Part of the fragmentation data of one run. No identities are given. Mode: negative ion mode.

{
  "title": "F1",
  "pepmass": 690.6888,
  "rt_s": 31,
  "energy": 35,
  "ions": [[668.7972,1000],[634.5294,468]]
}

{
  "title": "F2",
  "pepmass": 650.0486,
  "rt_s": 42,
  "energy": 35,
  "ions": [[600.5522,1000],[632.6984,598],[631.4899,153]]
}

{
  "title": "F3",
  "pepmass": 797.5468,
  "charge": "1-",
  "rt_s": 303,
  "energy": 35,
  "ions": [[277.2658,1000],[255.2399,643],[751.1338,524],[513.1180,132],[491.1561,127],[707.6262,40],[750.3299,28],[752.9757,28],[253.2465,25],[778.6635,20]]
}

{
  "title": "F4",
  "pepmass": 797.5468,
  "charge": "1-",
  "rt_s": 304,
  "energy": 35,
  "ions": [[255.2921,1000],[277.2894,903],[751.7856,866],[278.2355,716],[256.3227,620],[752.4207,609],[708.4232,454],[754.6398,199],[652.6863,176],[753.0767,101],[513.9225,96],[780.5234,96],[726.1669,94],[615.9675,87],[724.3334,80],[664.3928,74],[738.8724,74],[663.4351,72]]
}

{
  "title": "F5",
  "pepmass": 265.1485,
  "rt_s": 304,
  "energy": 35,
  "ions": [[246.8223,1000],[220.9629,726],[218.9725,643],[236.8995,216],[244.8242,215],[234.9846,211],[220.0323,109],[247.9148,46],[262.9542,33],[177.1034,26],[112.9125,25],[233.8005,24]]
}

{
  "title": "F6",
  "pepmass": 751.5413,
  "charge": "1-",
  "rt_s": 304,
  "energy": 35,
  "ions": [[677.7988,1000],[704.6845,635],[707.6564,611],[705.5966,488],[689.2614,479],[733.3915,474],[728.4587,441],[732.7119,441],[660.8177,380],[729.4229,352],[645.7707,302],[607.4605,300],[706.5408,274],[683.7740,267],[674.8945,266],[716.2077,252],[694.5145,240],[615.8807,239]]
}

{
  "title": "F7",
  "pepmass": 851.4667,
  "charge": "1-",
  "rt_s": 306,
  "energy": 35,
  "ions": [[815.5848,1000],[705.6517,911],[806.5370,562],[703.5646,499],[719.5497,461],[783.6760,398],[781.3040,260],[837.4141,244],[789.3308,227],[702.9276,227],[763.6566,210],[777.2600,176],[805.5551,158]]
}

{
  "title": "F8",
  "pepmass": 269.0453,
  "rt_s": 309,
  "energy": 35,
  "ions": [[224.9834,1000],[250.9815,433],[227.0418,288],[151.0312,254],[201.1451,244],[223.0098,239],[148.9553,217],[181.1331,134],[197.1110,112],[183.1158,109],[226.0413,106],[160.9628,76],[184.1786,62],[209.9907,39],[162.8496,38],[159.1272,36],[255.1938,32],[202.1595,29]]
}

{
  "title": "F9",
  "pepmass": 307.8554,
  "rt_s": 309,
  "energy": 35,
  "ions": [[263.7665,1000],[162.9889,159],[187.0155,60],[260.9136,46],[218.0451,45],[280.2074,40],[247.0371,38],[289.8904,38],[289.2702,36],[145.1230,35],[265.1048,32],[165.0647,24],[261.8215,22],[251.9600,21]]
}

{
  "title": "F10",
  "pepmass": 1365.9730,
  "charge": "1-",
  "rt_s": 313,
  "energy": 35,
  "ions": [[1205.9883,1000],[1346.0447,80]]
}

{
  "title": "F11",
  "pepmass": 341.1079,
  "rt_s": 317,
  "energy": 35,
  "ions": [[294.9900,1000],[296.9351,897],[179.1184,799],[322.6981,618],[297.8561,326],[142.9780,171],[160.9980,162],[323.3011,160],[210.8882,134],[250.8561,126],[294.2517,75],[296.3011,74],[313.0925,72],[112.8784,70],[185.1773,64],[326.2661,60],[195.1747,57],[268.2365,54]]
}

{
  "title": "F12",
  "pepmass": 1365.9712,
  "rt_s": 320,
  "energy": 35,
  "ions": [[1205.7629,1000],[1105.4423,99]]
}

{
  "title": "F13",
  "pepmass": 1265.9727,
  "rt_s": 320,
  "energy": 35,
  "ions": [[1106.0194,1000],[1005.9518,180],[1250.1614,106]]
}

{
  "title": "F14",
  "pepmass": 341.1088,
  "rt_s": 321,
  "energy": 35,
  "ions": [[296.7432,1000],[295.1069,964],[178.9301,736],[323.0693,463],[297.7440,215],[312.9520,163],[250.7500,129],[281.2791,125],[161.1171,106],[227.0629,94],[118.9985,86],[143.1482,70],[255.1061,62],[295.8118,43],[101.0796,35],[238.0919,30],[124.9488,27],[183.9558,27]]
}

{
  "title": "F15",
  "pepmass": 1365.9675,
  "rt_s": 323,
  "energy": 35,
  "ions": [[1206.0612,1000],[1106.2100,414]]
}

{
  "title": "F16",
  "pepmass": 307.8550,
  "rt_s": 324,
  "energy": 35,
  "ions": [[263.8209,1000],[162.9800,298],[262.2316,47],[289.2495,43],[290.0674,41],[164.0868,32],[265.0689,29],[97.1141,26],[261.0284,24],[286.0712,24],[186.2123,24],[245.7632,22],[185.0934,21]]
}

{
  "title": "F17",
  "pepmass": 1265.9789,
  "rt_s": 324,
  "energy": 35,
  "ions": [[1105.9777,1000],[906.2471,259]]
}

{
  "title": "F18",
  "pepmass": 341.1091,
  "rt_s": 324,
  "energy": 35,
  "ions": [[178.9817,1000],[296.8840,625],[295.1057,471],[322.6717,252],[297.8651,181],[252.8802,133],[308.6856,90],[199.0840,77],[250.9379,65],[125.0055,60],[319.2339,60],[113.0069,56],[191.1771,46],[273.0161,38],[160.8723,35],[211.2184,35],[279.2440,30],[234.9330,28]]
}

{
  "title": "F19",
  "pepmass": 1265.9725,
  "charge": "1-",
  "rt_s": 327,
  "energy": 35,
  "ions": [[1106.0525,1000],[1006.1400,125],[1190.9301,82],[906.1405,74]]
}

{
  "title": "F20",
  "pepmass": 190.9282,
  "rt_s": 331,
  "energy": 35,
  "ions": [[146.8455,1000],[127.0629,72],[84.9251,56],[173.2124,53],[93.1275,46],[170.9581,41],[161.0073,21]]
}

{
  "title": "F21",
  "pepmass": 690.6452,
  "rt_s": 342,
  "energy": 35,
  "ions": [[667.0502,1000],[662.2208,681]]
}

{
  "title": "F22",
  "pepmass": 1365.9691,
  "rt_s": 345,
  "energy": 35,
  "ions": [[1205.9976,1000],[1321.3025,569]]
}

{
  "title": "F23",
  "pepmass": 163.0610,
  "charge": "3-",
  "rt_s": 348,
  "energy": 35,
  "ions": [[130.9776,1000],[100.9542,557],[85.0142,518],[119.0385,332],[113.0328,276],[91.0183,184],[88.8099,172],[58.9633,160],[145.0783,81],[142.8082,50],[70.8669,36],[72.9816,26],[97.0524,21]]
}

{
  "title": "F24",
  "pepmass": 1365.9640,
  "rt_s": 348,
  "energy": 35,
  "ions": [[1205.7234,1000],[1105.6190,462],[1005.5813,89],[1206.5515,73]]
}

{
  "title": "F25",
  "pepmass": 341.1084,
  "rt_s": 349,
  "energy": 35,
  "ions": [[179.0254,1000],[294.9987,765],[296.8907,609],[322.8354,455],[312.9341,208],[318.1007,185],[161.0696,175],[118.9882,90],[325.7934,90],[283.2818,87],[255.9742,84],[210.7740,72],[281.1095,66],[314.0223,66],[131.0614,60],[207.0168,52],[298.1944,48],[148.8635,40]]
}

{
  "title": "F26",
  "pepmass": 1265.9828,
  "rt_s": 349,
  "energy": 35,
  "ions": [[1105.9204,1000],[1006.0406,168],[906.0873,28]]
}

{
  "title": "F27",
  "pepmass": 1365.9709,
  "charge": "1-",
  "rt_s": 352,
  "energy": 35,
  "ions": [[1206.0258,1000],[1275.1575,123]]
}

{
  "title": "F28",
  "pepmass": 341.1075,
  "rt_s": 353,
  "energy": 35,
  "ions": [[178.9831,1000],[294.8876,596],[296.9282,396],[323.0467,326],[161.1488,281],[297.9199,134],[183.9622,110],[112.9955,65],[118.9792,42],[312.8748,40],[250.8519,33],[318.8975,31],[281.0296,25],[253.9351,25],[323.9382,20]]
}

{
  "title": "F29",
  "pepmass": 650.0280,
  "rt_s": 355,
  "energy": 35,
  "ions": [[626.1605,1000],[632.2542,552],[575.1403,548],[622.7047,508],[609.1199,490],[603.7484,381],[559.5535,324],[604.6873,230]]
}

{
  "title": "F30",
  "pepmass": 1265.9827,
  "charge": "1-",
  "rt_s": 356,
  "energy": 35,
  "ions": [[1105.9490,1000],[1006.0355,186],[847.7296,150],[1178.6970,82],[905.8524,72]]
}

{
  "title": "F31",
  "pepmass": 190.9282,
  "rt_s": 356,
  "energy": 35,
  "ions": [[146.9335,1000],[127.0831,83],[173.0721,83],[93.0246,69],[85.0248,68],[111.1262,32]]
}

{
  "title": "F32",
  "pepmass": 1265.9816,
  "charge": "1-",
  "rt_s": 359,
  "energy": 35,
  "ions": [[1105.9384,1000],[1006.0547,122],[1106.5449,105],[906.3595,49]]
}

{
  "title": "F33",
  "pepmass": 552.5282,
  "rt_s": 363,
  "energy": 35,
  "ions": [[506.7409,1000],[529.4732,844],[505.7627,807],[507.5472,803],[513.2089,306],[491.4319,258],[525.8452,232],[535.0981,232],[543.6379,232],[504.3439,207],[528.6627,194],[433.9414,168],[488.7360,155],[530.3759,129],[477.3438,117]]
}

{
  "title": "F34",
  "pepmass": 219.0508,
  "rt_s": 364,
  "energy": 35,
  "ions": [[173.0683,1000],[175.0426,667],[200.8448,201],[158.9619,121],[191.0110,109],[124.9561,94],[96.9909,93],[143.9048,71],[160.9728,71],[189.8781,56],[203.2061,56],[116.0069,39],[146.8394,39],[182.8674,39]]
}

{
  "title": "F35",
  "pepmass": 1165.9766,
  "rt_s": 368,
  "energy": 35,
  "ions": [[1006.0630,1000],[1127.5325,49]]
}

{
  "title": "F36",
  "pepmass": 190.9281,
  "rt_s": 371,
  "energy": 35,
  "ions": [[146.8750,1000],[173.1987,118],[127.0411,74],[84.9731,68],[93.0430,38],[170.9915,28],[102.9597,26]]
}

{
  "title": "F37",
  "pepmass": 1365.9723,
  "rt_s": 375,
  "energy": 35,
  "ions": [[1205.9584,1000],[1321.7499,664],[1105.8772,448]]
}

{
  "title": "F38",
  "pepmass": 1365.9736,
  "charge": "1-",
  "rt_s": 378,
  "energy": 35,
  "ions": [[1205.9275,1000],[1105.7036,519],[1326.7581,86]]
}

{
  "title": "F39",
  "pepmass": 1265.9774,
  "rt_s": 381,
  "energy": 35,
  "ions": [[1105.7883,1000],[1006.0156,593],[1242.3683,426],[1245.7302,233],[802.5474,150]]
}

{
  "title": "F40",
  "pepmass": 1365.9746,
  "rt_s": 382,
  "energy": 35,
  "ions": [[1106.2761,1000],[1006.1119,724],[1275.2904,719],[1205.5603,566]]
}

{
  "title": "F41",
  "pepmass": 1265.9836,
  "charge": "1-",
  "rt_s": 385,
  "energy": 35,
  "ions": [[1106.0398,1000],[1184.9764,241],[905.9139,105],[1006.4103,105],[1105.2938,63]]
}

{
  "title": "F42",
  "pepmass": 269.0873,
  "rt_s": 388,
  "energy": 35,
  "ions": [[223.0195,1000],[225.0584,614],[149.0856,164],[250.8502,122],[226.1440,121],[227.2046,107],[151.0253,100],[201.0920,93],[241.1119,60],[159.1329,50],[185.1772,40],[195.0588,34],[183.0626,34],[197.0883,31],[169.0579,30],[181.0950,28],[202.1631,21]]
}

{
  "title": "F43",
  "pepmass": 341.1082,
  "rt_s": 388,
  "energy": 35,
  "ions": [[294.9889,1000],[178.9963,794],[296.7115,772],[323.0037,307],[297.8043,269],[313.2362,89],[161.0241,80],[280.9292,71],[253.0516,55],[312.3102,46],[113.1277,46],[135.1347,22]]
}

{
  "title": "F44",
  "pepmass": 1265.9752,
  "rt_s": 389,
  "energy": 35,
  "ions": [[1105.7734,1000],[1106.4658,191],[1194.6782,79],[1005.9214,73]]
}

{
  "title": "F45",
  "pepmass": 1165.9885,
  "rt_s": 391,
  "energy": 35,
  "ions": [[1006.0669,1000],[665.3686,238],[1076.1299,140],[527.2717,123],[823.5930,66],[1147.9692,35]]
}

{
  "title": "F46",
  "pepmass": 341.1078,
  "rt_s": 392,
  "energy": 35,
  "ions": [[295.0652,1000],[296.7401,860],[179.0995,670],[113.0566,180],[322.7972,151],[256.9219,137],[142.9862,125],[281.3227,110],[321.1076,100],[251.0498,89],[266.7286,88],[253.2231,75],[185.9099,56],[313.1908,38],[225.1104,30]]
}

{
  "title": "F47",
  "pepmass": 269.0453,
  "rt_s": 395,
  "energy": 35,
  "ions": [[223.0810,1000],[225.0461,956],[148.9592,269],[251.0086,201],[227.1180,145],[183.0675,142],[201.2104,142],[197.1093,79],[150.9462,68],[241.1100,59],[159.0532,54],[226.0184,47],[184.1020,36],[243.2744,36],[174.8194,28],[153.0180,25],[209.1999,20]]
}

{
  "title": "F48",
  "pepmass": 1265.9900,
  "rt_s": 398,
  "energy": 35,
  "ions": [[1105.9312,1000],[971.3600,109],[905.8394,79],[1006.3002,25]]
}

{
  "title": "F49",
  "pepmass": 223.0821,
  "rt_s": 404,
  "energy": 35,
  "ions": [[163.1118,1000],[179.0040,23],[204.8873,21]]
}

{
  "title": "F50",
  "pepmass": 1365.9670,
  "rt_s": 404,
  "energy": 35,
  "ions": [[1205.9233,1000],[1267.2568,252]]
}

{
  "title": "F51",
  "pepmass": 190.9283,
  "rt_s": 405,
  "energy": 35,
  "ions": [[146.9339,1000],[173.0408,115],[127.0469,104],[84.9672,92],[93.0206,60]]
}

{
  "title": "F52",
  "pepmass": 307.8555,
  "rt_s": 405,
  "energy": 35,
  "ions": [[263.8063,1000],[162.9987,267],[260.9837,55],[279.2524,48],[289.0530,43],[187.1363,33],[175.0573,33],[219.9188,31],[245.0489,28],[217.9927,27]]
}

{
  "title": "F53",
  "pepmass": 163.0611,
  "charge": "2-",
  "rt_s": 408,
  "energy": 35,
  "ions": [[130.9322,1000],[100.9658,530],[84.9898,481],[118.9438,332],[91.0293,276],[89.0204,263],[112.9441,250],[71.0327,128],[58.9465,128],[143.0538,46],[145.1137,41],[56.9124,34]]
}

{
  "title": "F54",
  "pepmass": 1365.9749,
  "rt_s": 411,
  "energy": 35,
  "ions": [[1205.9441,1000],[793.9579,106],[1105.8342,102],[1277.2692,47]]
}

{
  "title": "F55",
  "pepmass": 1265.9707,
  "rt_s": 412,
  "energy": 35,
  "ions": [[1105.8809,1000],[1197.5879,89],[1006.0021,68]]
}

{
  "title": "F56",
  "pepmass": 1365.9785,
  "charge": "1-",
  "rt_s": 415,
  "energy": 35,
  "ions": [[1205.8840,1000],[1005.8793,164],[1321.7444,158],[1105.9834,117],[1276.3086,86]]
}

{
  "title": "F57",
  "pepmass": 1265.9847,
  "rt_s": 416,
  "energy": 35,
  "ions": [[1105.8607,1000],[1006.0564,104],[1221.5298,70]]
}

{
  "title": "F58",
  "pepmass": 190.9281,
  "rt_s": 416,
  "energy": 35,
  "ions": [[146.8788,1000],[173.0135,127],[126.8849,121],[84.9392,100],[93.0401,33],[171.1679,23],[111.1404,21]]
}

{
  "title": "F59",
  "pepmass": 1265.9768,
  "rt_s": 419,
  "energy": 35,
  "ions": [[1106.0431,1000]]
}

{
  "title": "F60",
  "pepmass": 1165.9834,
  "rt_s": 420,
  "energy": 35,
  "ions": [[1006.0519,1000],[905.7440,75],[1091.0060,45]]
}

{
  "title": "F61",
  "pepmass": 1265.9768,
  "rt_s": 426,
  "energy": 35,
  "ions": [[1105.8588,1000],[1006.2919,262],[1106.5151,59],[1246.2118,51],[1213.5685,37]]
}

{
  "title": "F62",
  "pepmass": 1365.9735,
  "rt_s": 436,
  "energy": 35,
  "ions": [[1205.8179,1000],[1006.0686,106]]
}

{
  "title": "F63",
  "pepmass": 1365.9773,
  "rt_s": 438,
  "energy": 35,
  "ions": [[1205.7145,1000],[1106.1357,446]]
}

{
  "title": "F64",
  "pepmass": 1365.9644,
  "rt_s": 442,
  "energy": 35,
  "ions": [[1205.9124,1000],[1109.2300,213]]
}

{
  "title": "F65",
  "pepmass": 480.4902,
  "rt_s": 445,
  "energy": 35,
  "ions": [[385.1160,1000],[435.0079,994],[433.6584,991],[391.7600,661],[471.8275,608],[390.8187,529],[253.2904,384],[334.3699,322],[410.9698,220],[281.2993,187],[461.6637,169]]
}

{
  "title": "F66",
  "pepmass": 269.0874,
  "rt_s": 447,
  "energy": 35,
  "ions": [[223.0813,1000],[225.0937,831],[148.9939,241],[251.0410,170],[150.9872,115],[201.1650,87],[181.0111,49],[241.0587,49],[169.3000,31],[226.0895,28],[208.0726,25],[182.9967,24],[197.0847,24],[236.8402,21],[227.0504,21],[250.1230,21]]
}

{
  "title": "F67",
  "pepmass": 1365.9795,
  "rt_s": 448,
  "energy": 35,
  "ions": [[1206.0935,1000],[1105.9197,454],[1304.1918,306],[1006.2281,245]]
}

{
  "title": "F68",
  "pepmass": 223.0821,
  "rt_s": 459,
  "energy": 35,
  "ions": [[163.0277,1000],[178.8653,24],[205.0079,24]]
}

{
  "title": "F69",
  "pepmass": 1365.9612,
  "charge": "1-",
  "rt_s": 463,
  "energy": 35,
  "ions": [[1205.8372,1000],[1106.2795,78],[521.0859,49],[1005.8086,39]]
}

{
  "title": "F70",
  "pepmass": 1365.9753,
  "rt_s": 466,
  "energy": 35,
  "ions": [[1205.7826,1000],[1302.6165,438],[1105.7896,299]]
}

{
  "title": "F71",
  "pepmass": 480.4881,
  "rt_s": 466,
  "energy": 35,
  "ions": [[436.8335,1000],[415.6678,887],[344.3455,256],[392.6780,249],[411.8629,208]]
}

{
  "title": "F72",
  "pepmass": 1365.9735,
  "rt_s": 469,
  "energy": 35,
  "ions": [[1205.9062,1000],[1105.8030,492],[1005.7404,343]]
}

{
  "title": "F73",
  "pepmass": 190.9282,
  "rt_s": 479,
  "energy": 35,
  "ions": [[146.9035,1000],[85.0116,125],[173.0299,105],[127.0508,94],[111.0644,63],[109.0746,62],[92.9756,45],[152.9776,29],[87.0705,26],[163.0563,24]]
}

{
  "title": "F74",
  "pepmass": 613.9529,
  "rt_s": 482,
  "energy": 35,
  "ions": [[578.1912,1000],[567.3735,602],[389.9764,231],[583.1850,219],[590.8198,74]]
}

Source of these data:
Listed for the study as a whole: Petroselinum crispum, blank sample
Acquired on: LTQ-FT (Thermo Fisher Scientific)
This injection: treatment: greenhouse grown, 34S labeled; cultivar: Paramount; tissue: shoot; organism: Petroselinum crispum
Study: LC-MS analysis of parsley
